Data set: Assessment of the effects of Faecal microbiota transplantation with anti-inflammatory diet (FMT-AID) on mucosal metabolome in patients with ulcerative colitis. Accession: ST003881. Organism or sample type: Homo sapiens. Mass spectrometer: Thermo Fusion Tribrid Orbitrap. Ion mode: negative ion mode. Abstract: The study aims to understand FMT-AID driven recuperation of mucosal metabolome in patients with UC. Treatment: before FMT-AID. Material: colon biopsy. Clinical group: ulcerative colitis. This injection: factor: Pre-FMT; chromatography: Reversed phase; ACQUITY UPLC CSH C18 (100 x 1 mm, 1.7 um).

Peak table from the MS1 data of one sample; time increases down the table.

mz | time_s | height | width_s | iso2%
100.9224 | 715 | 1.9e4 | 34 | -
100.9257 | 715 | 1.9e4 | 12 | -
174.9309 | 715 | 1.3e4 | 36 | -
244.9478 | 715 | 1.0e4 | 48 | -
278.8749 | 715 | 9.9e3 | 12 | -
159.9792 | 715 | 9.8e3 | 32 | -
114.9491 | 715 | 8.0e3 | 21 | -
141.0192 | 715 | 7.1e3 | 20 | -
243.9470 | 717 | 2.8e4 | 52 | -
409.2362 | 717 | 2.3e4 | 158 | -
194.9058 | 717 | 2.1e4 | 73 | -
330.8776 | 717 | 1.8e4 | 11 | -
288.9367 | 717 | 1.4e4 | 46 | -
392.8700 | 717 | 1.2e4 | 30 | -
447.1436 | 717 | 1.0e4 | 16 | -
83.9307 | 717 | 9.9e3 | 39 | -
136.8721 | 719 | 8.2e4 | 12 | -
117.9189 | 719 | 7.0e4 | 43 | -
200.9196 | 719 | 6.3e4 | 12 | -
266.9103 | 719 | 6.2e4 | 12 | -
260.9164 | 719 | 5.5e4 | 44 | -
156.9296 | 719 | 5.0e4 | 12 | -
202.9184 | 719 | 4.5e4 | 12 | -
110.9428 | 719 | 3.9e4 | 12 | -
182.8589 | 719 | 3.7e4 | 12 | -
145.9235 | 719 | 3.3e4 | 73 | -
268.9071 | 719 | 3.3e4 | 14 | -
328.8807 | 719 | 3.1e4 | 14 | -
158.9285 | 719 | 3.1e4 | 14 | -
334.8977 | 719 | 3.0e4 | 14 | -
146.9008 | 719 | 2.4e4 | 12 | -
138.8708 | 719 | 2.4e4 | 12 | -
112.9398 | 719 | 2.3e4 | 12 | -
270.9059 | 719 | 2.2e4 | 16 | -
402.8851 | 719 | 2.0e4 | 12 | -
184.8579 | 719 | 1.9e4 | 12 | -
192.8898 | 719 | 1.9e4 | 11 | -
336.8946 | 719 | 1.7e4 | 12 | -
115.9342 | 719 | 1.6e4 | 64 | -
396.8684 | 719 | 1.5e4 | 9 | -
